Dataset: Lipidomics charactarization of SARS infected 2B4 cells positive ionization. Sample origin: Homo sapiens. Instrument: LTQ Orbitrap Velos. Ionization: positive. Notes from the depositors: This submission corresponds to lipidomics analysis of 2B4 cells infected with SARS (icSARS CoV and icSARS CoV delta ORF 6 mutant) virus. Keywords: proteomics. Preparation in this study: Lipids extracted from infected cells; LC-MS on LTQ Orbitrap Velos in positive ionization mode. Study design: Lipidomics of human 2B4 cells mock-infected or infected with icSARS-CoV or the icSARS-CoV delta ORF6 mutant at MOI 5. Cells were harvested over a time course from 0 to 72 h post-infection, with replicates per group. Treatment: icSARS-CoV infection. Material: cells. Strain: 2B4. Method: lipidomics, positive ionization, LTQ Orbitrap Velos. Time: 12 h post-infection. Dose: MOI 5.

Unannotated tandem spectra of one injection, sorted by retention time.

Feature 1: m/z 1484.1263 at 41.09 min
strong (>30%): 692.618 718.610 766.612 792.630
medium (5-30%): 706.611 716.569 717.623 732.677 767.645 768.598 780.613 793.669 794.650 806.640 949.761 975.737 1425.146
weak (<5%): 781.774 782.717 875.717

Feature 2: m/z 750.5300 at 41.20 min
strong (>30%): 364.267 365.264 366.260 386.278 387.268 732.593
medium (5-30%): 385.274 609.543
weak (<5%): 267.265

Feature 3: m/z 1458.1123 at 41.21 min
strong (>30%): 692.609 766.636
medium (5-30%): 691.843 706.607 780.652 875.758 949.669 1399.095
weak (<5%): 742.668 767.652

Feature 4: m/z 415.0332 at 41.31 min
strong (>30%): 119.060 326.970
medium (5-30%): 126.994 133.033 277.096 295.119
weak (<5%): 91.075 247.088 279.141 345.049 397.287

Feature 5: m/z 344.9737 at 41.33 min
strong (>30%): 233.077 313.249 327.175
medium (5-30%): 120.972 245.186 270.195 271.210 298.302 301.328 326.334 328.669
weak (<5%): 135.141 165.122 189.225 205.098 207.047 268.913 282.261 284.306 293.168 299.275 317.247

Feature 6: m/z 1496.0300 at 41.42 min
strong (>30%): 704.631 706.638 730.558 766.620 780.693 790.822 792.709 976.901
medium (5-30%): 692.659 702.757 703.718 716.681 718.672 735.113 748.661 760.837 762.577 764.439 774.828 778.758 782.405 791.594 793.690 804.748 806.815 815.738 818.656 820.401 899.515 913.605 948.259 976.077 1437.360
weak (<5%): 526.578 796.823 894.970

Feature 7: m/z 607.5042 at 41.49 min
strong (>30%): 279.228 551.353
medium (5-30%): 495.284 589.562
weak (<5%): 309.213 552.414

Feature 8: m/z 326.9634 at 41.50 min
strong (>30%): 250.941 309.273
medium (5-30%): 133.065 175.028 177.136 215.124 221.107 239.240 253.152 271.179 281.203 285.270 291.324 299.209 308.222
weak (<5%): 145.085 187.182 207.175 213.040 265.297 270.333 292.214 297.943

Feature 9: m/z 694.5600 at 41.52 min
strong (>30%): 184.022 185.033
medium (5-30%): 186.049 638.465

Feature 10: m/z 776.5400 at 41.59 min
strong (>30%): 386.253 390.259 391.251 392.247
medium (5-30%): 385.241 387.247 591.564 635.527 758.553
weak (<5%): 577.527

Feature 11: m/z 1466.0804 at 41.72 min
strong (>30%): 693.653 718.634 719.591 720.694 732.657 733.615 734.680 746.677 747.607 748.680
medium (5-30%): 692.592 694.707 706.667 707.680 708.620 749.669 758.658 759.682 760.817 761.741 762.650 772.676 773.700 774.734 930.742 1407.158
weak (<5%): 722.574 787.688 805.729 901.545 903.753 929.828 931.812

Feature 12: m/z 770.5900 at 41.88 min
strong (>30%): 183.996 727.494
medium (5-30%): 185.006 186.019 629.530 647.515
weak (<5%): 386.217 728.325

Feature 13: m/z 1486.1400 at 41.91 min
strong (>30%): 718.589 768.629
medium (5-30%): 692.600 719.607 720.658 732.579 742.629 744.608 766.626 767.627 769.648 782.640 793.720 794.649 901.624 951.726 1427.231
weak (<5%): 693.624 717.615 743.637 770.563

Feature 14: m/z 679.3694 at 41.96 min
strong (>30%): 322.010 323.303 623.414 662.289
medium (5-30%): 184.016 305.302 567.356
weak (<5%): 622.549

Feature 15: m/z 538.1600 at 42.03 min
strong (>30%): 505.120 521.145
medium (5-30%): 281.017 283.014 520.149
weak (<5%): 282.029

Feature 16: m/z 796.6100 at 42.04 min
strong (>30%): 184.034
medium (5-30%): 184.991 655.577 753.529
weak (<5%): 186.012

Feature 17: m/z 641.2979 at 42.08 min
strong (>30%): 267.212 585.440 624.292
medium (5-30%): 303.207 339.966 529.348 570.482 623.670

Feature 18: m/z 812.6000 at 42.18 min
strong (>30%): 184.040
medium (5-30%): 185.022 186.024 627.586
weak (<5%): 753.552

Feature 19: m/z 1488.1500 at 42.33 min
strong (>30%): 718.670 719.608 720.608 768.591 769.614 770.601
medium (5-30%): 732.667 733.658 734.795 742.638 744.676 746.701 772.672 782.697 783.759 784.689 795.699 796.708 903.747 952.686 953.806 1429.241
weak (<5%): 716.587 721.273 745.628 794.672 901.711 902.756 951.788

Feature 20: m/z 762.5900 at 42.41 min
strong (>30%): 184.010
medium (5-30%): 184.993 186.007 378.234 404.267 577.538

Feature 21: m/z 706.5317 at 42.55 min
strong (>30%): 184.015
medium (5-30%): 266.237
weak (<5%): 185.017

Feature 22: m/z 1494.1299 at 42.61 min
strong (>30%): 734.584 760.612
medium (5-30%): 748.610 774.630 943.781 1435.110
weak (<5%): 733.602 735.345 761.642 917.678

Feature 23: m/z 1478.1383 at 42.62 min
strong (>30%): 718.630 760.635
medium (5-30%): 732.613 734.625 744.631 774.743 943.721 1419.164
weak (<5%): 719.617 748.623 758.747

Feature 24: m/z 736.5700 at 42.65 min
strong (>30%): 184.072
medium (5-30%): 185.076 186.076

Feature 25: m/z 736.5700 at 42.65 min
strong (>30%): 184.023
medium (5-30%): 185.007 186.007 378.253

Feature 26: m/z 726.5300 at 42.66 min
strong (>30%): 362.316 364.303 365.287 366.302 708.586
medium (5-30%): 361.322 363.332

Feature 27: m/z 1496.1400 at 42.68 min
strong (>30%): 734.609 735.612 736.595 760.631 761.625 762.621
medium (5-30%): 748.627 749.629 750.713 774.639 775.634 776.659 918.721 944.681 1437.152
weak (<5%): 919.691 945.684

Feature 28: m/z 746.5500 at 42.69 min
strong (>30%): 184.018 703.489
medium (5-30%): 185.022 605.492
weak (<5%): 186.023 386.250 623.598

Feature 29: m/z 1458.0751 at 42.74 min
strong (>30%): 690.631 716.612 742.660 768.686 873.756
medium (5-30%): 678.718 689.996 692.943 704.669 706.725 719.608 720.668 723.933 734.877 736.926 737.694 743.723 756.703 766.705 890.741 951.861 1399.175
weak (<5%): 481.548 681.708 722.771 754.658 767.525 801.726 949.708

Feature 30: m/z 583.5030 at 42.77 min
strong (>30%): 279.232 565.530
medium (5-30%): 201.134 203.162 267.189 269.199 271.193 277.198 285.203 287.229 425.413 491.473 509.487 527.377
weak (<5%): 135.029 149.067 185.168 187.124 261.227 305.288 547.464

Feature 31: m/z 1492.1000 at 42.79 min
strong (>30%): 732.588 760.601
medium (5-30%): 731.652 734.608 746.625 758.602 761.592 774.629 915.662 943.654 944.694 1433.173
weak (<5%): 733.300 748.592 772.637

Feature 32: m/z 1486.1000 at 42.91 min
strong (>30%): 717.675 718.770 732.640 742.620 744.756 768.704 782.694 794.690
medium (5-30%): 692.979 716.526 720.750 730.461 737.843 740.744 756.630 758.698 780.578 792.757 927.585 1427.048
weak (<5%): 894.701

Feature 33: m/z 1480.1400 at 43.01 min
strong (>30%): 718.645 719.643 720.640 734.656 745.678 746.714 760.636 761.651 762.642
medium (5-30%): 732.651 733.710 735.634 736.664 744.747 748.732 759.686 774.781 775.685 776.788 944.785 1421.183
weak (<5%): 749.739 902.812 903.681 918.823 943.748 945.764

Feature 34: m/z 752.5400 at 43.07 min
strong (>30%): 364.259 365.252 366.242 388.297 390.266 391.277 392.279 734.565
medium (5-30%): 361.265 362.265 363.264 387.290 389.295 611.569

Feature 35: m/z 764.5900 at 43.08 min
strong (>30%): 184.010 185.002 186.004
medium (5-30%): 187.008 623.600 705.522

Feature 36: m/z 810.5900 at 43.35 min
strong (>30%): 184.024 750.544 751.561
medium (5-30%): 625.556 626.627 627.559
weak (<5%): 184.999 749.639

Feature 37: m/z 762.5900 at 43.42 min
strong (>30%): 184.042
medium (5-30%): 185.045 186.049

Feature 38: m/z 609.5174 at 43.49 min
strong (>30%): 279.242 355.045 591.541
medium (5-30%): 269.213 277.255 285.297 287.334 305.247 311.198 553.400
weak (<5%): 135.022 161.119 171.119 201.168 203.190 213.135 227.210 261.230 267.251 281.220 295.258 331.310 517.570 535.554 573.671 577.170 592.523

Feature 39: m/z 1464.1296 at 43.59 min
strong (>30%): 704.616 760.627 943.722
medium (5-30%): 703.668 718.694 730.630 734.585 761.643 774.700 944.723 1405.141
weak (<5%): 732.624 775.782 789.725 887.782

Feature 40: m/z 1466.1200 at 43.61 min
strong (>30%): 706.617 760.665 761.662
medium (5-30%): 704.670 705.684 720.661 732.622 734.739 735.759 762.654 774.656 943.672 944.713 1407.129
weak (<5%): 719.615 731.654 746.681 748.707 775.690 889.756 917.831
